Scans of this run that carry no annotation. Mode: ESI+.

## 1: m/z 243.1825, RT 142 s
81.0694:11 84.0446:12 84.0809:23 102.0907:100 103.0539:13 103.0933:9 110.0723:32 120.0818:22 123.1163:53 124.1189:11 128.1057:14 129.1018:19 130.0642:18 132.0795:14 170.0601:15 200.1054:10 207.0884:9 228.1024:16

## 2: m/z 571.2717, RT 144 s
120.0809:12 185.0556:12 187.1076:100 188.1101:9 199.1081:12 217.1334:19 227.1047:15 240.0991:12 244.1284:24 245.1277:16 258.1075:10 268.0927:52 269.0964:10 286.1019:36 331.1612:14 339.1658:8 367.1612:12 428.2131:23

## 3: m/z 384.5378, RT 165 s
84.0440:9 101.0707:11 110.0711:100 155.0926:38 166.0609:8 167.0812:9 183.1497:9 195.0768:10 207.1237:13 217.1222:9 235.1194:24 237.1252:12 244.1655:18 249.0983:18 259.1356:21 266.1249:38 315.1521:8 363.1780:17

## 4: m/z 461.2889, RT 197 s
98.0599:9 110.0714:11 120.0807:6 126.0552:15 157.0976:5 169.1341:23 183.1497:7 195.1123:8 197.1288:17 217.1329:4 223.1560:6 229.1557:14 251.1490:4 263.1403:100 264.1437:19 360.1935:71 361.1960:17 362.1981:5

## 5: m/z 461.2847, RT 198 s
98.0590:8 110.0698:10 120.0800:4 126.0537:11 169.1330:22 170.1357:4 183.1485:5 195.1119:7 197.1276:16 201.1221:4 213.1203:4 217.1321:4 229.1534:8 263.1381:100 264.1410:19 360.1897:65 361.1929:18 362.1938:4

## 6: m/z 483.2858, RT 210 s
86.0954:6 126.0918:7 155.0828:6 169.1324:5 183.1487:34 195.1114:10 211.1431:30 212.1466:6 215.1382:100 216.1418:11 230.1124:9 294.1794:12 308.1944:20 312.1902:7 391.2327:12 409.2428:13 426.2693:6 440.2492:5

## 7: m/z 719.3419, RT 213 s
129.1011:4 147.1122:8 204.0693:3 217.1333:16 226.1547:10 232.0633:5 244.1287:5 244.1655:100 245.1283:12 245.1682:10 329.1157:19 330.1192:3 341.1814:11 391.2324:5 488.2856:22 489.2863:6 619.3264:4 719.3412:49

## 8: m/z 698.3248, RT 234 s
120.0803:7 157.0967:7 171.0758:9 183.1484:13 185.0923:10 189.0871:19 212.1037:8 217.0824:60 229.1553:100 230.1580:16 244.1292:8 288.1205:12 309.1457:8 428.2128:7 440.2502:10 462.2321:16 554.7669:13 555.2678:8

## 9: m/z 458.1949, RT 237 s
110.0721:12 116.0704:5 120.0805:9 129.1026:4 154.0507:6 171.1502:6 183.1489:11 197.1257:4 202.0535:13 217.1316:4 223.1521:4 227.0854:4 229.1542:100 230.1565:13 251.1519:5 263.1377:10 342.1876:4 360.1886:6

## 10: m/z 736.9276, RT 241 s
116.0706:11 169.1334:10 183.1488:9 185.1633:8 197.1276:11 200.1382:9 212.1031:11 213.1234:100 214.1276:12 215.1361:9 217.1330:24 229.1538:25 244.1276:8 245.1282:26 263.1395:9 326.2061:8 360.1903:18 440.2459:7

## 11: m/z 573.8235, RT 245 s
120.0824:7 126.0574:7 171.1523:61 199.1473:22 217.1381:16 229.1593:12 245.1321:12 342.1875:9 344.1873:7 366.1699:7 425.2152:12 426.2246:43 426.7266:17 427.2278:7 474.7527:100 475.2537:55 475.7540:18 476.2564:6

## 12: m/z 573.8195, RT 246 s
120.0821:9 171.1511:100 172.1544:10 199.1463:33 217.1361:23 227.1070:9 229.1566:16 245.1300:18 342.1828:8 344.1836:8 425.2148:12 426.2217:38 426.7235:20 455.2710:10 474.7493:98 475.2506:62 475.7522:18 508.2489:11

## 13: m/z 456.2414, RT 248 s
110.0718:12 116.0709:8 119.0509:6 120.0820:7 129.1039:5 136.0775:100 137.0811:12 195.0773:6 229.1570:11 235.1475:28 236.1476:6 249.0884:7 292.1295:12 325.1732:6 393.1945:9 405.2174:9 439.1997:12 449.2139:7

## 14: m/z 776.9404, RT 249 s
197.1322:11 217.1366:5 229.1592:5 230.1188:20 245.1182:100 246.1203:11 296.2021:10 298.1801:5 331.1673:11 342.1861:9 395.2705:8 455.2727:9 583.3338:25 584.3368:8 626.3574:6 707.4198:10 725.4300:13 726.4346:8

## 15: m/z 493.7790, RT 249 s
116.0730:61 117.0771:17 120.0826:33 136.0779:100 155.0846:88 171.1553:21 183.1516:70 217.1373:83 229.1586:37 235.1486:42 240.1743:20 245.1340:80 252.1380:30 261.1266:17 337.2284:59 338.2331:19 365.2231:36 399.2102:47

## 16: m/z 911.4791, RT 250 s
116.0733:4 169.1352:4 183.1534:6 215.1442:5 229.1589:10 230.1189:7 244.1351:7 245.1201:6 274.0977:6 296.2006:4 365.2245:4 383.2287:4 428.2167:4 583.3317:4 798.3988:5 827.4494:5 908.5314:4 911.4794:100

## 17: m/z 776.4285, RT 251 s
120.0816:6 169.1339:7 197.1290:13 230.1148:16 245.1144:100 246.1169:10 296.1975:13 331.1617:9 342.1823:13 355.1617:6 395.2649:8 455.2667:8 583.3259:25 584.3292:8 626.3530:7 707.4108:8 725.4200:14 726.4252:6

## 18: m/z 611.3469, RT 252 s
120.0806:13 169.1336:22 195.1122:8 197.1280:35 209.0923:7 212.1026:6 217.1331:8 245.1137:100 246.1170:13 296.1960:27 342.1805:21 355.1605:6 395.2639:12 427.2677:9 455.2639:10 472.2902:6 492.3169:7 583.3217:19

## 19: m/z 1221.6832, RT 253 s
197.1257:16 204.0843:12 296.1946:22 326.2047:15 455.2613:10 486.2590:9 583.3193:20 584.3229:15 827.4257:81 828.4283:34 829.4285:19 849.5214:11 881.5149:11 926.4984:15 927.4944:10 977.5766:22 978.5864:15 1221.6857:100

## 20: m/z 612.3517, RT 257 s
120.0794:34 171.1479:79 195.1124:16 197.1269:15 199.1058:45 199.1422:100 217.1320:33 227.1009:63 229.1167:31 245.1230:36 342.1784:42 344.1795:57 358.2099:17 427.2675:19 455.2626:40 472.2878:20 583.3198:52 584.3208:20

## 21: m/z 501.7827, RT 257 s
86.0952:14 120.0789:22 127.0863:14 136.0746:54 155.0798:39 183.1481:20 185.1635:67 186.1653:12 213.1570:29 217.1311:58 229.1533:100 230.1573:15 233.1269:18 245.1269:34 261.1229:19 286.1732:26 383.2249:21 399.1993:16

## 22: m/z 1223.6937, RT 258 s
342.1797:17 344.1788:14 455.2641:19 472.2357:18 583.3209:48 584.3199:20 683.3947:11 752.4619:17 753.4734:17 827.4208:14 880.5204:53 881.5212:35 926.4893:100 927.4944:36 928.4969:16 1025.5590:11 1026.5508:12 1223.6896:77

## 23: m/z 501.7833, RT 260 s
110.0682:38 120.0805:30 155.0807:58 185.1618:37 197.1302:31 211.1408:28 213.1575:35 217.1306:39 229.1542:100 244.1237:26 245.1255:53 261.1214:30 263.1369:27 286.1722:25 342.1781:28 383.2261:46 407.1922:26 455.2604:25

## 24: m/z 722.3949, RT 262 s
169.1332:32 171.1116:42 171.1498:21 197.1280:69 199.1076:71 215.1373:26 217.1366:21 227.1004:26 229.1199:24 229.1536:44 230.1153:23 296.1960:36 298.1760:100 344.1794:61 397.2423:64 398.2425:26 496.3116:38 497.3194:21

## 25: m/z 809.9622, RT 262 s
195.1122:4 197.1285:6 200.1388:5 215.1389:3 228.1342:4 229.1540:4 230.1148:4 244.1292:4 263.1385:42 264.1411:8 296.1937:5 308.1967:4 360.1912:100 361.1945:18 391.2292:3 409.2427:5 459.2564:3 638.3504:6

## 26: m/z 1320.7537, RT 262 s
197.1265:14 296.1952:28 342.1783:13 344.1754:10 395.2619:23 427.2734:9 455.2625:11 492.3132:17 583.3242:20 584.3222:12 849.5152:16 850.5237:9 926.4940:84 927.5018:37 928.5034:17 977.5766:25 978.5850:15 1320.7533:100

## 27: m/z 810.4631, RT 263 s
126.0544:4 169.1323:7 195.1130:8 197.1279:5 200.1412:9 228.1322:5 229.1537:8 263.1389:50 264.1406:11 308.1978:4 360.1918:100 361.1940:31 362.1967:5 391.2338:4 409.2432:5 537.3010:4 638.3480:8 639.3483:4

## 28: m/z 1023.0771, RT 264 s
169.1311:4 197.1270:5 230.1126:4 245.1140:5 263.1373:27 296.1919:4 340.1611:5 360.1907:100 361.1946:30 362.1954:4 453.2447:7 454.2483:4 459.2578:8 540.2789:4 635.3430:6 638.3451:5 653.3611:13 654.3588:6

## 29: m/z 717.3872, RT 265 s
169.1327:34 197.1288:10 245.1134:100 246.1167:12 292.1282:11 310.1381:25 342.1813:13 381.2140:35 382.2150:9 409.2070:55 410.2121:11 427.2669:9 455.2644:23 480.2808:10 508.2755:35 509.2787:10 583.3228:46 584.3278:12

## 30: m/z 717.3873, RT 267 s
120.0811:19 169.1322:34 200.1393:22 229.1553:21 245.1129:100 246.1156:13 292.1300:14 310.1378:21 342.1799:29 381.2133:27 409.2079:53 455.2642:21 472.2884:16 480.2828:19 508.2737:34 509.2768:14 583.3213:42 584.3259:20

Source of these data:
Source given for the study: environmental samples
Acquired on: maXis
Preparation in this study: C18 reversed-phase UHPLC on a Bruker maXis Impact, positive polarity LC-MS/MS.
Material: bacterial isolate
Setting: cave
Title: Cave Bacteria Metabolic Profiling
Keywords: Cave Bacteria
